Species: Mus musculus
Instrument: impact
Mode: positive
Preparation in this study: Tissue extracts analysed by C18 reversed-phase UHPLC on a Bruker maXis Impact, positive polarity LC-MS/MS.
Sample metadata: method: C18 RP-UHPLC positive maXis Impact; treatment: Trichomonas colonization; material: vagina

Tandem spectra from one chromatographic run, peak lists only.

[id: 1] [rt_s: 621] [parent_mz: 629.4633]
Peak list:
mz[629.4633]=1000
mz[317.2051]=151
mz[373.2284]=98
mz[226.9497]=53
mz[313.2673]=39
mz[318.2073]=31
mz[158.9636]=28
mz[558.4786]=26
mz[374.2293]=15
mz[90.9760]=14
mz[218.9131]=13
mz[559.4801]=12
mz[609.4102]=10

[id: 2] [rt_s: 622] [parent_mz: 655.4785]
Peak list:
mz[655.4782]=1000
mz[653.7681]=166
mz[653.4350]=143
mz[317.2010]=98
mz[226.9487]=57
mz[319.2215]=39
mz[373.2305]=35
mz[158.9649]=30
mz[216.9185]=19
mz[320.2229]=15
mz[339.2804]=15

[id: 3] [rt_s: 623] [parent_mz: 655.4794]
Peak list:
mz[655.4781]=1000
mz[317.2036]=125
mz[373.2296]=46
mz[653.7678]=42
mz[653.4289]=38
mz[318.2096]=34
mz[319.2159]=29
mz[226.9468]=27
mz[158.9619]=16
mz[90.9761]=14
mz[339.2849]=14
mz[652.7506]=8

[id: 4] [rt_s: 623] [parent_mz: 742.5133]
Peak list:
mz[283.2590]=1000
mz[742.5131]=955
mz[311.2892]=403
mz[340.3172]=396
mz[255.2286]=378
mz[284.2610]=234
mz[312.2859]=196
mz[265.9591]=107
mz[368.3485]=105
mz[380.3084]=89
mz[599.4898]=66
mz[618.5268]=63
mz[341.3192]=63
mz[313.2866]=58
mz[256.2341]=57
mz[619.5375]=55
mz[699.4030]=48
mz[740.5012]=40

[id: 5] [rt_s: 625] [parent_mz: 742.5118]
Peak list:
mz[283.2595]=1000
mz[742.5128]=943
mz[340.3152]=439
mz[311.2899]=417
mz[255.2297]=396
mz[284.2620]=242
mz[312.2863]=199
mz[368.3446]=140
mz[341.3195]=101
mz[380.3057]=88
mz[618.5292]=84
mz[699.4037]=67
mz[226.9484]=65
mz[265.9575]=57
mz[599.4972]=47
mz[352.2759]=40

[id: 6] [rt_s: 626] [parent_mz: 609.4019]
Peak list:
mz[609.4009]=1000
mz[158.9630]=71
mz[129.9848]=71
mz[265.9550]=52
mz[226.9464]=46
mz[90.9734]=29
mz[200.9484]=27
mz[607.4749]=27

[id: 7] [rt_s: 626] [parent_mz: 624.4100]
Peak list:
mz[622.0181]=1000
mz[539.9982]=121
mz[624.4113]=81
mz[477.9801]=57
mz[558.0067]=51
mz[226.9474]=45

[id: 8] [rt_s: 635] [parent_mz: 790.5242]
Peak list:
mz[649.5067]=1000
mz[650.5113]=577
mz[651.5119]=104
mz[339.2819]=73
mz[790.5183]=72
mz[744.4532]=71
mz[354.2734]=62
mz[788.4960]=43
mz[135.1128]=41

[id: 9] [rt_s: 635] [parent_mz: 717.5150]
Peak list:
mz[717.5155]=1000
mz[335.2134]=161
mz[461.2719]=65
mz[629.4697]=54
mz[715.5096]=45
mz[630.4666]=36

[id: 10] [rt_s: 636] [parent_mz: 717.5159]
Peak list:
mz[717.5137]=1000
mz[335.2132]=156
mz[461.2876]=105
mz[715.5071]=74
mz[226.9487]=57
mz[336.2199]=56
mz[462.2842]=47
mz[383.3086]=39
mz[629.4754]=32
mz[398.8655]=28
mz[115.1106]=26

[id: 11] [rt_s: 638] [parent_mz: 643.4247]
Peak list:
mz[643.4273]=1000
mz[226.9491]=186
mz[129.9862]=137
mz[158.9624]=104
mz[641.4311]=95
mz[216.9155]=90
mz[611.4252]=86
mz[322.8621]=83
mz[265.9619]=78
mz[640.4227]=73
mz[458.8339]=67

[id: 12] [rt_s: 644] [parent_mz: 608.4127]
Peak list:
mz[608.4119]=1000
mz[129.9859]=134
mz[265.9587]=82
mz[226.9499]=56
mz[158.9630]=46
mz[197.9712]=39
mz[90.9734]=23
mz[200.9498]=22
mz[266.9660]=18
mz[605.4370]=13
mz[336.9220]=12

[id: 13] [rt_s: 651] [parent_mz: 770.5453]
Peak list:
mz[311.2907]=1000
mz[770.5447]=900
mz[226.9477]=899
mz[283.2598]=847
mz[368.3482]=381
mz[340.3206]=313
mz[284.2643]=237
mz[362.9182]=188
mz[380.3105]=168
mz[158.9629]=138
mz[312.2956]=126
mz[430.9084]=103
mz[294.9353]=99
mz[646.5599]=93
mz[341.3138]=68
mz[408.3342]=53
mz[369.3511]=45
mz[647.5773]=45

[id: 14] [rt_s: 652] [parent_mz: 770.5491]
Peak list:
mz[283.2604]=1000
mz[770.5494]=869
mz[311.2904]=783
mz[226.9492]=592
mz[368.3478]=414
mz[340.3189]=396
mz[284.2634]=260
mz[312.2943]=176
mz[408.3407]=117
mz[362.9196]=107
mz[369.3476]=102
mz[341.3184]=97
mz[646.5665]=85
mz[430.9086]=84
mz[158.9646]=81
mz[409.3406]=54
mz[380.3101]=51
mz[647.5643]=47

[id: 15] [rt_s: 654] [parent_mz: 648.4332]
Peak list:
mz[648.4365]=1000
mz[226.9484]=187
mz[158.9613]=81
mz[628.7549]=61
mz[242.9185]=38
mz[243.9404]=38
mz[645.5144]=30
mz[308.8958]=27
mz[645.4625]=26
mz[107.9646]=25

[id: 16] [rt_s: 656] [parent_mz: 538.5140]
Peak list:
mz[264.2653]=1000
mz[265.2681]=215
mz[282.2774]=199
mz[129.9868]=123
mz[252.2680]=120
mz[158.9614]=68
mz[265.9590]=65
mz[520.4994]=46
mz[90.9763]=45
mz[197.9733]=44

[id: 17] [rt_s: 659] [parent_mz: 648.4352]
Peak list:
mz[648.4340]=1000
mz[226.9501]=59
mz[158.9631]=40
mz[243.9403]=26
mz[242.9228]=15
mz[129.9862]=14
mz[90.9761]=13

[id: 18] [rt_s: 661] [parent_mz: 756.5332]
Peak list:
mz[676.5778]=1000
mz[677.5790]=433
mz[678.5821]=151
mz[226.9493]=80
mz[398.3611]=69
mz[370.3299]=68

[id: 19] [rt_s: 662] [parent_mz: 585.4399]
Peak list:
mz[585.4416]=1000
mz[226.9514]=183
mz[158.9628]=106
mz[243.9371]=72
mz[583.4238]=58
mz[511.3687]=49
mz[529.3779]=42
mz[90.9754]=34
mz[558.0151]=24
mz[242.9230]=22

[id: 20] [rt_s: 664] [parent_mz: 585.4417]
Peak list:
mz[585.4423]=1000
mz[226.9507]=126
mz[243.9393]=63
mz[158.9641]=54
mz[529.3755]=42
mz[242.9244]=31
mz[511.3692]=27
mz[90.9767]=26
mz[107.9657]=26
mz[583.4261]=24
mz[129.9854]=21

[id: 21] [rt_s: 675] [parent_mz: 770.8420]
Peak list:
mz[226.9500]=1000
mz[362.9236]=228
mz[430.9087]=154
mz[158.9637]=112
mz[294.9357]=92
mz[90.9764]=54
mz[227.9543]=40

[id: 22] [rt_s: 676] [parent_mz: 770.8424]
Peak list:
mz[226.9504]=1000
mz[362.9240]=190
mz[158.9649]=174
mz[430.9081]=151
mz[294.9360]=75
mz[227.9527]=65

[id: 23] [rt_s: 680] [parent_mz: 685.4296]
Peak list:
mz[685.4297]=1000

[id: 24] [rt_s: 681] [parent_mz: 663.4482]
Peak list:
mz[495.2616]=1000
mz[551.3243]=890
mz[607.3872]=550
mz[496.2661]=325
mz[439.2003]=307
mz[552.3258]=296
mz[663.4490]=192
mz[608.3896]=184
mz[440.2036]=92
mz[383.1372]=81
mz[497.2688]=65
mz[553.3313]=63
mz[609.3907]=45

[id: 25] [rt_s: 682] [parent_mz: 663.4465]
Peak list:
mz[495.2611]=1000
mz[551.3232]=811
mz[607.3865]=562
mz[439.2002]=342
mz[496.2633]=332
mz[552.3271]=242
mz[608.3886]=192
mz[663.4487]=192
mz[440.2013]=99
mz[553.3354]=84
mz[383.1385]=77
mz[497.2702]=61
mz[609.3879]=42

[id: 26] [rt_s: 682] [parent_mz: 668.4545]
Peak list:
mz[668.4581]=1000
mz[497.2637]=179
mz[226.9503]=151
mz[496.2620]=146
mz[553.3310]=125
mz[665.4496]=116
mz[552.3296]=107
mz[609.3964]=94
mz[608.3938]=84
mz[441.2064]=76
mz[495.2686]=63
mz[666.4628]=49
mz[440.2030]=46
mz[383.1396]=45

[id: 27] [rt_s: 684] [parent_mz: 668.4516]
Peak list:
mz[668.4548]=1000
mz[226.9494]=179
mz[497.2679]=109
mz[552.3123]=72
mz[649.1798]=70
mz[553.3317]=69
mz[609.3889]=69
mz[665.4510]=66
mz[496.2575]=63
mz[380.2373]=46
mz[441.1938]=45

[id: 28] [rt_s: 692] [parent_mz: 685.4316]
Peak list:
mz[685.4300]=1000
mz[615.4899]=172
mz[226.9510]=68
mz[616.4942]=42
mz[683.4454]=41
mz[90.9774]=41
mz[158.9645]=33
mz[243.9425]=32

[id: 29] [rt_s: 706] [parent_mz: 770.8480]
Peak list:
mz[226.9517]=1000
mz[362.9250]=211
mz[158.9641]=148
mz[430.9128]=137
mz[294.9345]=68
mz[265.9617]=45

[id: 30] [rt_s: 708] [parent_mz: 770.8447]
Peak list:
mz[226.9520]=1000
mz[362.9246]=271
mz[430.9106]=134
mz[158.9639]=119
mz[294.9381]=69
mz[265.9600]=55
mz[227.9538]=49
